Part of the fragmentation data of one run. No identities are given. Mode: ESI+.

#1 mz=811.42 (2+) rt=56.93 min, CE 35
666.09/12% 680.13/52% 723.12/8% 736.61/100% 737.43/16% 788.17/18% 793.20/7% 1065.47/7% 1164.56/16% 1165.58/11%

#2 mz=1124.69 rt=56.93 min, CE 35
864.51/3% 994.59/4% 995.56/8% 1037.67/3% 1038.69/4% 1065.65/63% 1066.63/100% 1096.73/4% 1105.68/15% 1106.64/24%

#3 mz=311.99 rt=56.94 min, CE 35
177.08/5% 204.04/21% 206.06/10% 210.16/6% 246.01/58% 247.06/16% 248.06/38% 269.93/60% 283.27/14% 284.11/100%

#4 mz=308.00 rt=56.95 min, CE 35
174.98/9% 180.13/3% 202.07/29% 208.12/6% 209.08/9% 216.19/3% 244.05/70% 245.14/14% 266.03/50% 279.96/100%

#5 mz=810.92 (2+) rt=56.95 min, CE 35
665.81/16% 680.05/81% 722.40/15% 736.30/83% 737.01/100% 787.85/18% 788.62/16% 1065.55/14% 1164.57/23% 1165.55/13%

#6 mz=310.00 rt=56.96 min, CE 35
202.04/8% 203.95/17% 208.07/5% 209.05/5% 244.05/26% 245.22/10% 246.07/50% 247.14/7% 267.95/49% 281.97/100%

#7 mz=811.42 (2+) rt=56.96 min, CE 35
666.44/10% 680.09/48% 680.96/11% 723.12/9% 736.62/100% 737.47/25% 787.99/7% 788.61/16% 1164.52/15% 1165.53/15%

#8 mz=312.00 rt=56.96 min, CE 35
177.00/5% 204.06/17% 206.05/9% 210.10/5% 246.02/60% 247.05/14% 248.14/32% 269.90/58% 283.01/8% 284.02/100%

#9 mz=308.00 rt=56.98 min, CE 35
175.02/8% 180.11/5% 201.99/32% 208.12/8% 209.18/8% 238.05/3% 244.02/92% 245.15/13% 265.90/51% 280.00/100%

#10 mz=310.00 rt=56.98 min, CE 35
177.09/6% 201.99/9% 204.01/19% 209.03/6% 244.08/32% 245.12/9% 246.09/59% 247.03/8% 267.94/53% 281.95/100%

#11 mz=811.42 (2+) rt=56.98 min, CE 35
666.14/12% 680.10/49% 681.00/9% 722.70/12% 736.64/100% 737.47/21% 788.57/16% 793.25/8% 1164.52/15% 1165.54/11%

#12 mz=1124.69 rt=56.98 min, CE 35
864.59/2% 994.69/6% 995.64/5% 1038.61/3% 1065.80/57% 1066.69/100% 1067.60/3% 1096.72/4% 1105.84/14% 1106.68/24%

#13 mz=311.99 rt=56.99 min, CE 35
177.01/7% 204.07/19% 205.97/9% 211.10/6% 246.05/59% 247.04/12% 248.00/30% 269.89/61% 283.29/9% 284.04/100%

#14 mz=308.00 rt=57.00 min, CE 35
175.02/8% 202.06/23% 208.07/10% 209.09/10% 216.18/3% 238.04/4% 244.07/90% 245.13/11% 265.97/54% 280.03/100%

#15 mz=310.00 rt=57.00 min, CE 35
177.05/6% 202.00/10% 204.03/19% 244.07/28% 245.28/10% 246.11/58% 247.11/8% 267.97/54% 281.36/8% 282.04/100%

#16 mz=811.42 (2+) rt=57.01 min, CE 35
666.48/12% 680.15/50% 681.00/13% 722.70/13% 736.64/100% 737.46/27% 787.82/9% 788.58/14% 1164.54/15% 1165.51/14%

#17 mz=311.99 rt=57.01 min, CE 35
176.96/7% 204.02/20% 206.10/9% 245.19/6% 246.11/64% 247.11/16% 248.06/35% 269.93/56% 283.12/21% 284.07/100%

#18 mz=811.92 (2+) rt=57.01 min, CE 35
666.24/8% 680.27/31% 681.00/18% 723.21/10% 737.03/100% 738.01/11% 788.39/10% 789.20/9% 1165.59/15% 1166.58/9%

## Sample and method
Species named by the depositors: Brassica oleracea var. capitata
MS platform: LTQ-FT (Thermo Fisher Scientific)
This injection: organism: Brassica oleracea var. capitata; tissue: leaf; treatment: 6t compost; cultivar: YR Seisyun
Data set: Effect of compost for cabbage metabolites
